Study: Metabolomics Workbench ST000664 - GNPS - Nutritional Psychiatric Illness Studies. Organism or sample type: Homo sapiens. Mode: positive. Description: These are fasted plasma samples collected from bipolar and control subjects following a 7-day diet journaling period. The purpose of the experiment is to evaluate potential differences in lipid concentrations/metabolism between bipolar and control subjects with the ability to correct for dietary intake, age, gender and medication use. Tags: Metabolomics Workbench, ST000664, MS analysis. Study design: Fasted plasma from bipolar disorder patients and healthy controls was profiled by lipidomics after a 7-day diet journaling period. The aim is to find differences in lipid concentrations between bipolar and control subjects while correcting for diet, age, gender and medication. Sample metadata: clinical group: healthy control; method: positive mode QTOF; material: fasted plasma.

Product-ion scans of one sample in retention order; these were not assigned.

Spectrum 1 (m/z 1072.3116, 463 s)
strong (>30%): 1072.307
medium (5-30%): 355.069 371.099 429.087 445.120 503.109 1037.271
weak (<5%): 267.001 281.052 297.083 341.019 415.037 667.187 814.640

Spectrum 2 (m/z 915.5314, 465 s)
strong (>30%): 253.089 721.504
medium (5-30%): 59.063 195.035 857.494 915.532

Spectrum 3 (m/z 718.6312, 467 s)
strong (>30%): 184.073 718.622
medium (5-30%): 100.112 658.476
weak (<5%): 59.062 83.085 239.232 319.187 321.212 371.303 487.371 577.558 611.247 716.287

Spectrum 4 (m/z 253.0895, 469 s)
strong (>30%): 59.063 116.968 195.037
medium (5-30%): 134.979 253.092

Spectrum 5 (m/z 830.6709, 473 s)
strong (>30%): 772.616 830.671
medium (5-30%): 184.073

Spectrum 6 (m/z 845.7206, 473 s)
strong (>30%): 787.664
medium (5-30%): 184.073 845.717

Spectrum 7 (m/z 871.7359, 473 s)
strong (>30%): 813.682
medium (5-30%): 184.074 871.736

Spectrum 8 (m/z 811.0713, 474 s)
strong (>30%): 184.073 627.583 630.611 751.570 792.667
medium (5-30%): 264.266 612.604 626.582 648.628 750.574 752.578 787.675 793.668
weak (<5%): 786.586

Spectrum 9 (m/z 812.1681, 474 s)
strong (>30%): 184.073 787.667 788.670 809.646 810.643
medium (5-30%): 626.580 652.592 653.603 750.568 751.576 752.581 776.588 777.592 793.669

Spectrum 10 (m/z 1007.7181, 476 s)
strong (>30%): 813.680
medium (5-30%): 184.073 1007.705

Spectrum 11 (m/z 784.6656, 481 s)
strong (>30%): 184.073 604.600 766.652
medium (5-30%): 264.268 586.591 622.610
weak (<5%): 236.237 643.596

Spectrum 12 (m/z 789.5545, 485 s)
strong (>30%): 184.073 195.036
medium (5-30%): 185.076 789.556
weak (<5%): 186.077

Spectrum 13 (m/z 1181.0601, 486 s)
strong (>30%): 551.503 577.515 612.555
medium (5-30%): 313.271 339.287 586.537 595.528 1181.043
weak (<5%): 1163.817

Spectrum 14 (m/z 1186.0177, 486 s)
strong (>30%): 591.491 617.507 1186.015

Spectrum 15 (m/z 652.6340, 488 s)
strong (>30%): 652.632
medium (5-30%): 59.063 355.283 379.284 617.556 634.609
weak (<5%): 263.238 337.276 339.290 407.310 547.465 575.500 576.571 603.537

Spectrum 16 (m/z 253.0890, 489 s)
strong (>30%): 59.063 116.968 195.037
medium (5-30%): 134.979 253.090

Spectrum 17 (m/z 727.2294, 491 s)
strong (>30%): 669.498 727.223
medium (5-30%): 59.062
weak (<5%): 403.204 453.361 607.461 623.036 645.515 667.284 667.486 669.552 709.606

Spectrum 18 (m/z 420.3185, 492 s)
strong (>30%): 420.321
medium (5-30%): 162.947 264.266 325.047 385.348 411.315
weak (<5%): 136.930 184.075 222.019 250.251 288.195 313.010 367.333 402.305

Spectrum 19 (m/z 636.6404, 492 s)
strong (>30%): 636.638
medium (5-30%): 59.064 264.270 554.442 554.469 601.519 618.612
weak (<5%): 250.252 337.277 339.281 339.301 576.463 578.580 600.621

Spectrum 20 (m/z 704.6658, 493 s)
strong (>30%): 704.661
medium (5-30%): 59.063 184.074 628.601
weak (<5%): 185.073 262.247 367.335 646.591 646.620 669.608 702.411

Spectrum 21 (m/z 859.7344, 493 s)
strong (>30%): 801.681
medium (5-30%): 184.073 859.731

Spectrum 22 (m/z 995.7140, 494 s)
strong (>30%): 801.679
medium (5-30%): 184.074 995.711

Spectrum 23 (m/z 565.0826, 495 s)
strong (>30%): 371.052
medium (5-30%): 195.035 310.996 329.006 565.082
weak (<5%): 268.953

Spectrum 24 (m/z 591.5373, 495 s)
strong (>30%): 59.063 591.529
weak (<5%): 60.064 533.339

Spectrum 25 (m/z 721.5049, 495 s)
strong (>30%): 721.497
medium (5-30%): 580.540
weak (<5%): 59.063 184.073 451.214 579.505 579.538 580.507 622.611 719.259

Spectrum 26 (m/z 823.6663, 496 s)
strong (>30%): 823.660
medium (5-30%): 640.595 764.588

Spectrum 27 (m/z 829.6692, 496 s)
strong (>30%): 184.072 811.677
medium (5-30%): 185.076 264.267 265.269 619.620 631.619 640.596 649.627 764.584 823.661
weak (<5%): 630.626 648.626 776.590

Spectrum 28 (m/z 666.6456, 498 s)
strong (>30%): 666.642
medium (5-30%): 337.272 369.346 631.564 648.625
weak (<5%): 59.062 264.268 282.278 300.292 311.293 318.300 590.594 630.618 649.563

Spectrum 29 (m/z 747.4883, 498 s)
strong (>30%): 217.017 553.455 747.495
medium (5-30%): 184.072
weak (<5%): 185.075

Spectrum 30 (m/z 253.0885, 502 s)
strong (>30%): 59.063 116.969 195.037
medium (5-30%): 134.979 253.092

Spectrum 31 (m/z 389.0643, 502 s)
strong (>30%): 195.036
medium (5-30%): 116.968 371.053 389.066
weak (<5%): 134.978

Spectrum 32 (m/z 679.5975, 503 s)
strong (>30%): 511.240 679.600
medium (5-30%): 59.062 195.039 567.297 616.599 619.513 620.536 623.354 634.616 661.626
weak (<5%): 581.519 581.555 623.382

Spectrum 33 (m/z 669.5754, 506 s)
strong (>30%): 669.568
medium (5-30%): 59.064 195.037 370.353 633.632 651.661
weak (<5%): 73.077 116.968 369.358 620.547 624.630 624.642 651.629 652.329

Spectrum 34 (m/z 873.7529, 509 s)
strong (>30%): 815.697
medium (5-30%): 184.074 873.752

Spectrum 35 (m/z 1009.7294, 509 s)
strong (>30%): 815.698
medium (5-30%): 184.073 1009.724

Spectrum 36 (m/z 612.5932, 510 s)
strong (>30%): 264.268 313.273 339.288 577.512
medium (5-30%): 487.060 594.599 595.523

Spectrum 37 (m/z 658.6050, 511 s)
strong (>30%): 658.608
medium (5-30%): 59.063 579.538 580.532 580.556 593.359
weak (<5%): 62.063 341.305 459.269 579.517 581.526 581.537 623.435 623.571

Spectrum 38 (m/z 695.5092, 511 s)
strong (>30%): 580.538 635.488 695.516
medium (5-30%): 295.196 323.226
weak (<5%): 341.235 579.459 653.494 678.525

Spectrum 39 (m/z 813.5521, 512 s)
strong (>30%): 184.074 217.018 619.525
medium (5-30%): 633.633 795.685 813.547
weak (<5%): 264.269

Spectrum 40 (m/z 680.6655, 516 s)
strong (>30%): 680.665
medium (5-30%): 59.063 383.315 407.315 575.502 663.453
weak (<5%): 263.238 379.287 381.299 495.267 547.468 551.324 604.599 607.388

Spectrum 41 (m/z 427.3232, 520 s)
strong (>30%): 427.327
medium (5-30%): 162.947 264.272 418.320
weak (<5%): 180.951 184.074 217.017 232.989 295.202 324.323 337.856 344.978 355.874 418.826

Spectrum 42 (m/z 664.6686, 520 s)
strong (>30%): 646.639 664.668
medium (5-30%): 59.063 279.287
weak (<5%): 266.281 278.285 280.292 297.299 606.627 628.629 647.549

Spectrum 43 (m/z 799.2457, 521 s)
strong (>30%): 217.018 411.046 605.075
medium (5-30%): 587.062 799.249

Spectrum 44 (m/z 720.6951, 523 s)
strong (>30%): 720.692
medium (5-30%): 59.062 579.534
weak (<5%): 184.072 278.283 635.540 644.640 718.400

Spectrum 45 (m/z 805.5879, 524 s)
strong (>30%): 195.036
medium (5-30%): 184.072 622.486
weak (<5%): 116.968 429.251 746.483

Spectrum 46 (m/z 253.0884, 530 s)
strong (>30%): 59.063 116.968 195.036
medium (5-30%): 134.979 253.089

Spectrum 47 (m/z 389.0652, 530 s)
strong (>30%): 195.036
medium (5-30%): 116.968 371.053 389.063
weak (<5%): 134.978

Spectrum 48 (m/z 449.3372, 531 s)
strong (>30%): 59.063 449.343
medium (5-30%): 116.968 118.995 195.037 196.038 197.037 237.071 254.997 255.090 272.966

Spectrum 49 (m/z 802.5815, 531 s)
strong (>30%): 184.073 341.303 359.314 427.250
medium (5-30%): 185.077 267.267 483.387 571.471 573.488 785.556 802.577
weak (<5%): 493.427 575.492 800.131

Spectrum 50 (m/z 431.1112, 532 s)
strong (>30%): 195.035 237.083
medium (5-30%): 116.968 431.116
weak (<5%): 134.978

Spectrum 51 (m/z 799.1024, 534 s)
strong (>30%): 217.017 411.046
medium (5-30%): 184.073 587.055 605.073 799.097
weak (<5%): 393.038 781.097

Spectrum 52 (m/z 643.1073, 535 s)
strong (>30%): 341.305 607.564 608.569
medium (5-30%): 267.269 342.310
weak (<5%): 625.576 626.581

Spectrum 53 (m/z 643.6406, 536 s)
strong (>30%): 341.304 342.308 608.566
medium (5-30%): 606.622 607.565 609.606 609.974 610.185 610.376 610.562 626.579
weak (<5%): 267.269 268.272 610.019

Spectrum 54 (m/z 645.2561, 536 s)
strong (>30%): 609.571 610.575
medium (5-30%): 341.304 342.308 343.311 608.566
weak (<5%): 344.313

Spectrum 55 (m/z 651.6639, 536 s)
strong (>30%): 264.270 633.637
medium (5-30%): 265.273 282.280 615.626
weak (<5%): 252.270 253.273 283.283 603.627

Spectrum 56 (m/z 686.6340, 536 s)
strong (>30%): 686.635
medium (5-30%): 59.062 607.557 608.565 609.561
weak (<5%): 60.065 62.062 267.265 342.314 343.023 385.312 651.574 651.604 684.402

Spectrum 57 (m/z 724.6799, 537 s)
strong (>30%): 100.113 724.679
medium (5-30%): 323.227 324.230 664.528
weak (<5%): 83.086 341.237 342.239 379.252 380.256 663.515 707.509

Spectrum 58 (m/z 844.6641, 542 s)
strong (>30%): 195.036
medium (5-30%): 184.073 650.566 786.599
weak (<5%): 116.968 185.076 217.018 632.631

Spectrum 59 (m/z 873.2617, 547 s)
strong (>30%): 873.265
medium (5-30%): 59.062
weak (<5%): 184.072 195.035 574.486 575.499 599.509 647.553 648.567 664.986 811.494 813.563 815.690 856.716

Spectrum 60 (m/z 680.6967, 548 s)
strong (>30%): 369.353 663.452 680.699
medium (5-30%): 59.063 367.333 495.263 551.326 607.387 645.561
weak (<5%): 439.200 565.508 635.655 662.675 674.622
